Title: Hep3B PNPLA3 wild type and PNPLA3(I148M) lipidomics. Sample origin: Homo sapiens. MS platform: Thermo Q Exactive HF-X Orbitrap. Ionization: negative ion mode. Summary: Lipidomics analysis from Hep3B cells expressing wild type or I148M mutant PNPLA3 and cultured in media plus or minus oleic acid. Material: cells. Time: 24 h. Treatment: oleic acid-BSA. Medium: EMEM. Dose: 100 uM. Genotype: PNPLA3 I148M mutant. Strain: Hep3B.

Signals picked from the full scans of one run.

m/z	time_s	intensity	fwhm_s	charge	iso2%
210.8837	43	9.6e4	28	-	-
212.8815	43	6.3e4	30	-	-
224.8032	43	3.9e4	29	-	-
301.8259	48	2.8e5	5	1	46
214.5020	48	2.3e5	7	-	-
202.8019	49	2.6e5	4	-	-
223.8484	49	2.2e5	5	-	-
217.8960	49	1.4e5	5	-	-
225.8968	49	7.1e4	7	-	-
353.0491	49	1.2e5	5	-	-
212.8389	51	2.8e5	3	-	-
294.0693	51	2.8e5	4	-	-
328.7563	51	2.8e5	3	-	-
280.8265	51	2.6e5	3	-	-
346.8172	51	1.9e5	3	-	-
272.0073	51	1.9e5	5	-	-
384.7180	51	1.7e5	3	-	-
222.8680	51	1.4e5	3	-	-
245.0429	51	1.3e5	6	-	-
344.8200	51	1.1e5	4	-	-
232.8967	51	1.0e5	5	-	-
432.8649	52	3.0e5	5	-	-
366.8745	52	2.9e5	4	-	-
390.8805	52	2.7e5	5	-	-
312.8643	52	2.6e5	3	-	-
438.0757	52	2.4e5	5	-	-
356.8459	52	2.1e5	4	-	-
360.0599	52	2.1e5	5	-	-
324.8900	52	1.9e5	4	-	-
380.8515	52	1.8e5	3	-	-
458.8677	52	1.7e5	5	-	-
434.8619	52	1.7e5	5	-	-
424.8334	52	1.5e5	3	-	-
256.9028	52	1.5e5	4	-	-
244.8765	52	1.4e5	3	-	-
490.8243	52	1.3e5	3	-	-
502.8499	52	1.2e5	5	-	-
496.0347	52	1.1e5	3	-	-
302.8355	52	7.4e4	5	-	-
248.0539	52	4.8e4	6	-	-
